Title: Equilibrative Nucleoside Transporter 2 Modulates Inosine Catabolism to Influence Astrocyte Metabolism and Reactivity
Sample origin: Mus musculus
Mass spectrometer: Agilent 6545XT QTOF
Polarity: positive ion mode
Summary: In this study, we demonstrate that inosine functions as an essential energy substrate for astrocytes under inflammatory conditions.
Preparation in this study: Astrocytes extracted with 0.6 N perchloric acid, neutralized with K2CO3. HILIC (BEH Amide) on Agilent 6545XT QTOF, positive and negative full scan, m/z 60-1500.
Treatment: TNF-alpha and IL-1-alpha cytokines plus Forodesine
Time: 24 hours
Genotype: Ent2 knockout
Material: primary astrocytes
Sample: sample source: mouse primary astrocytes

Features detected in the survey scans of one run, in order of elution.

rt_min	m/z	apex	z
3.76	692.853	1.4e3	-
3.76	888.805	9.2e2	-
3.76	986.781	6.8e2	-
3.76	792.827	6.0e2	-
3.76	890.803	5.9e2	-
3.77	596.874	1.5e3	-
3.77	220.941	1.2e3	-
3.77	498.897	1.1e3	-
3.77	872.831	9.9e2	-
3.77	160.901	1.4e3	-
3.77	302.944	1.4e3	-
3.78	874.966	1.5e3	-
3.79	956.968	1.5e3	-
3.79	1038.970	7.0e2	-
3.80	1022.997	1.1e3	-
3.80	1187.002	5.7e2	-
3.81	974.008	3.7e2	-
3.81	981.996	3.5e2	-
3.82	1089.026	1.5e3	-
3.82	1171.028	8.9e2	1
3.82	933.008	3.9e2	-
3.83	1104.999	9.0e2	-
3.83	1112.986	4.8e2	-
3.83	1024.000	3.6e2	-
3.83	1253.030	3.2e2	-
3.84	800.950	1.4e3	-
3.84	948.981	1.4e3	-
3.84	866.978	1.3e3	-
3.84	964.955	1.1e3	-
3.84	778.989	3.2e2	-
3.85	808.936	1.1e3	-
3.85	882.952	1.0e3	-
3.85	816.923	9.7e2	-
3.85	374.963	8.6e2	-
3.85	890.939	8.2e2	-
3.85	696.987	4.1e2	-
3.85	226.989	3.8e2	-
3.86	652.918	1.4e3	-
3.86	734.920	1.4e3	-
3.86	480.925	1.3e3	-
3.86	382.949	1.2e3	-
3.86	644.931	1.2e3	-
3.86	758.882	8.2e2	-
3.86	742.908	7.8e2	-
3.86	668.892	7.6e2	-
3.86	660.905	7.5e2	-
3.86	824.911	7.4e2	-
3.86	750.895	7.4e2	-
3.86	390.936	7.1e2	-
3.86	242.961	5.5e2	-
3.86	220.941	5.4e2	-
3.86	310.933	4.0e2	-
3.87	570.915	1.5e3	-
3.87	488.913	1.3e3	-
3.87	578.902	1.1e3	-
3.87	234.917	9.8e2	-
3.87	586.889	9.6e2	-
3.87	398.922	8.6e2	-
3.87	676.879	8.2e2	-
3.87	594.877	8.0e2	-
3.87	504.887	6.8e2	-
3.87	692.853	6.2e2	-
3.87	774.855	5.8e2	-
3.87	512.931	5.6e2	-
3.87	766.868	5.3e2	-
3.87	684.866	5.0e2	-
3.87	406.909	4.5e2	-
3.87	496.899	1.1e3	-
3.87	414.897	9.5e2	-
3.87	512.874	9.4e2	-
3.87	610.849	6.6e2	-
3.87	430.928	6.4e2	-
3.87	326.905	5.9e2	-
3.87	446.903	5.6e2	-
3.87	528.905	5.4e2	-
3.87	84.964	5.4e2	-
3.87	552.867	3.9e2	-
3.87	348.926	3.7e2	-
3.87	422.884	3.7e2	-
3.87	250.949	3.6e2	-
3.87	626.825	3.5e2	-
3.88	146.926	1.3e3	-
3.88	332.894	1.2e3	-
3.88	340.881	1.0e3	-
3.88	430.871	8.0e2	-
3.88	528.846	6.9e2	-
3.88	266.922	6.7e2	-
3.88	96.928	6.1e2	-
3.88	602.863	5.1e2	-
3.88	470.863	5.0e2	-
3.88	544.878	4.1e2	-
3.88	520.861	3.9e2	-
3.88	568.840	3.4e2	-
3.88	454.889	3.2e2	-
3.89	348.869	1.3e3	-
3.89	296.065	8.2e2	-
3.89	446.845	7.1e2	-
3.89	388.861	6.2e2	-
3.89	462.876	5.2e2	-
3.89	544.822	4.2e2	-
